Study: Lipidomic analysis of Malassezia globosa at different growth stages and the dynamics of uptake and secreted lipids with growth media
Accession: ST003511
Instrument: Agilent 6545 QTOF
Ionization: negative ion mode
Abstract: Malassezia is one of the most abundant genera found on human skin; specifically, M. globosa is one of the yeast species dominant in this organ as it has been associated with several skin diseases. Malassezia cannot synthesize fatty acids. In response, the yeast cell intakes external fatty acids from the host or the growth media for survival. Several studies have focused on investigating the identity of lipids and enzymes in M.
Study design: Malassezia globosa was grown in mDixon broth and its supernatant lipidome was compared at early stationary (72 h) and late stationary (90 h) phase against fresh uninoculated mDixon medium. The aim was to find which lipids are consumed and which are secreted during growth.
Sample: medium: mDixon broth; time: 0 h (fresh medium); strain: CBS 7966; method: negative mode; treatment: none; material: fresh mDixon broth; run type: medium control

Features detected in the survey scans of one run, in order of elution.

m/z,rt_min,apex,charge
313.079,7.37,2.3e3,1
165.041,7.38,1.5e3,-
121.041,7.38,1.2e3,-
416.327,7.38,1.2e3,-
233.009,7.41,1.9e3,-
107.026,7.41,1.2e3,-
130.000,7.41,2.2e3,-
123.902,7.41,1.8e3,-
129.021,7.42,1.6e3,-
172.830,7.42,1.5e3,-
486.314,7.42,2.8e3,-
332.269,7.42,1.5e3,-
248.025,7.43,1.5e3,-
186.007,7.43,1.4e3,-
168.836,7.43,1.1e3,-
203.017,7.43,3.2e3,-
515.323,7.43,1.8e3,-
170.833,7.44,1.8e3,-
125.900,7.44,1.3e3,-
232.013,7.44,1.2e3,-
204.018,7.45,3.2e3,-
982.990,7.45,1.7e3,-
187.004,7.45,1.6e3,-
246.026,7.45,1.4e3,-
157.016,7.46,2.1e3,-
249.021,7.46,1.4e3,-
247.062,7.46,1.1e3,-
201.023,7.46,1.5e3,-
136.862,7.46,1.4e3,-
514.326,7.46,1.3e3,-
175.003,7.47,2.2e3,-
267.234,7.48,2.3e3,-
109.041,7.48,1.3e3,-
417.324,7.50,2.8e3,1
299.027,7.50,1.0e3,-
223.029,7.50,2.6e3,-
149.010,7.51,1.1e3,-
115.920,7.51,2.1e3,-
297.048,7.51,1.0e3,-
438.314,7.52,2.9e3,-
